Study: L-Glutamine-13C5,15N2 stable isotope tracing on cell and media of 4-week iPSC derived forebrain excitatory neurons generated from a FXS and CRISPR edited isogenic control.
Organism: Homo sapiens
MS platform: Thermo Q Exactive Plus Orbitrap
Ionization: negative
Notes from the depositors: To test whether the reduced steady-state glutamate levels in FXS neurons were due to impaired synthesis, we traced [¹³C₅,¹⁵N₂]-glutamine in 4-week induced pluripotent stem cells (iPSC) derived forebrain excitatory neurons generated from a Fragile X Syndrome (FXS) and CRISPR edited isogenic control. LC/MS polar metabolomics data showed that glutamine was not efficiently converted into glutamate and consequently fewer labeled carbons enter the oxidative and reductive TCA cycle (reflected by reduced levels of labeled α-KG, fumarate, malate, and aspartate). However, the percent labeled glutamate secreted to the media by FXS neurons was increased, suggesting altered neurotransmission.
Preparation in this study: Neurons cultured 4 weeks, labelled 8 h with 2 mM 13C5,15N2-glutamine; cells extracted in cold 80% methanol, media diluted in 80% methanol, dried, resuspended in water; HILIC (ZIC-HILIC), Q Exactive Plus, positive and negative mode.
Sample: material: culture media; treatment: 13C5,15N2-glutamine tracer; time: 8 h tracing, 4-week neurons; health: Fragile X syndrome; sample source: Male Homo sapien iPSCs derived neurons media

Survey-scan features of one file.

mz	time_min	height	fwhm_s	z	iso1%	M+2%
225.149	2.16	3.5e5	13	-	-	-
273.135	2.16	2.1e5	23	-	-	-
155.107	2.19	6.5e5	17	-	-	-
213.149	2.19	4.2e5	13	-	-	-
169.123	2.19	2.1e5	20	-	-	-
229.144	2.19	1.7e5	21	-	-	-
221.082	2.21	4.4e5	10	-	-	-
227.092	2.21	3.4e5	19	-	-	-
76.003	2.21	2.2e5	7	-	-	-
113.060	2.21	2.0e5	37	-	-	-
74.006	2.21	1.7e5	10	-	-	-
117.034	2.21	1.6e5	10	-	-	-
155.071	2.24	4.4e5	20	-	-	-
227.129	2.24	2.3e5	20	-	-	-
119.049	2.26	8.1e5	20	-	-	-
193.086	2.26	4.6e5	21	-	-	-
556.326	2.26	2.7e5	10	1	30	-
99.044	2.26	2.3e5	36	-	-	-
147.084	2.31	3.3e5	16	-	-	-
165.091	2.31	1.7e5	26	-	-	-
185.118	2.33	2.3e5	17	-	-	-
201.113	2.35	3.0e5	16	-	-	-
159.084	2.35	2.5e5	16	-	-	-
267.124	2.35	1.8e5	24	-	-	-
415.140	2.36	2.8e5	6	1	23	-
301.121	2.38	6.3e5	7	1	17	-
181.086	2.38	1.8e5	19	-	-	-
117.019	2.38	1.6e5	9	-	-	-
237.124	2.40	1.2e6	7	1	12	-
556.235	2.40	1.0e6	4	1	37	12
163.076	2.40	9.0e5	19	-	-	-
171.102	2.40	7.8e5	10	-	-	-
524.208	2.40	6.6e5	5	1	38	8
285.127	2.40	4.3e5	5	1	17	-
127.075	2.40	3.3e5	16	-	-	-
121.029	2.40	3.2e5	69	-	-	-
241.108	2.40	2.5e5	17	-	-	-
259.119	2.40	2.2e5	9	-	-	-
554.219	2.40	2.1e5	6	1	39	-
447.130	2.40	2.1e5	7	1	26	-
229.108	2.40	2.1e5	10	-	-	-
173.118	2.40	2.0e5	19	-	-	-
561.251	2.40	2.0e5	4	-	-	-
169.086	2.40	1.7e5	27	-	-	-
542.219	2.41	3.3e5	6	1	38	14
526.166	2.41	2.5e5	6	1	32	-
129.055	2.43	1.1e6	14	-	-	-
171.011	2.43	7.0e5	24	-	-	-
149.060	2.43	6.3e5	10	-	-	-
116.906	2.43	5.9e5	20	-	-	-
118.903	2.43	5.1e5	20	-	-	-
192.066	2.43	4.4e5	22	-	-	-
163.039	2.43	4.2e5	19	-	-	-
215.093	2.43	4.1e5	19	-	-	-
157.086	2.43	3.5e5	22	-	-	-
187.097	2.43	3.4e5	10	-	-	-
199.097	2.43	2.4e5	11	-	-	-
141.091	2.43	2.3e5	23	-	-	-
145.086	2.43	1.8e5	13	-	-	-
195.066	2.43	1.8e5	27	-	-	-
185.027	2.43	1.7e5	11	-	-	-
123.044	2.43	1.7e5	37	-	-	-
94.003	2.45	6.5e5	4	-	-	-
76.003	2.45	4.6e5	4	-	-	-
230.105	2.45	4.1e5	3	-	-	-
213.963	2.45	2.6e5	16	-	-	-
232.084	2.45	2.5e5	4	-	-	-
224.094	2.45	2.5e5	4	-	-	-
160.896	2.45	2.4e5	20	-	-	-
151.039	2.45	2.3e5	39	-	-	-
162.893	2.45	2.1e5	20	-	-	-
230.068	2.45	2.1e5	4	-	-	-
120.900	2.45	2.0e5	11	-	-	-
134.006	2.45	2.0e5	10	-	-	-
244.084	2.45	2.0e5	3	-	-	-
271.095	2.45	1.9e5	4	-	-	-
227.069	2.45	1.6e5	4	-	-	-
227.105	2.45	1.6e5	3	-	-	-
299.114	2.47	4.5e5	18	1	17	-
151.076	2.47	3.5e5	16	-	-	-
121.028	2.50	4.0e5	6	-	-	-
169.097	2.52	3.8e5	33	-	-	-
146.024	2.52	2.4e5	29	-	-	-
97.003	2.55	3.4e5	12	-	-	-
84.019	2.55	2.9e5	9	-	-	-
94.003	2.57	9.5e5	9	-	-	-
104.024	2.57	5.0e5	10	-	-	-
173.046	2.59	1.4e6	10	-	-	-
146.035	2.59	1.3e6	10	-	-	-
173.083	2.59	1.2e6	10	-	-	-
202.073	2.59	1.2e6	12	-	-	-
187.062	2.59	1.2e6	12	-	-	-
161.046	2.59	1.2e6	10	-	-	-
116.024	2.59	1.1e6	10	-	-	-
160.051	2.59	1.1e6	12	-	-	-
114.019	2.59	1.0e6	12	-	-	-
216.089	2.59	1.0e6	9	-	-	-
158.046	2.59	1.0e6	10	-	-	-
119.024	2.59	9.9e5	12	-	-	-
190.073	2.59	9.6e5	10	-	-	-
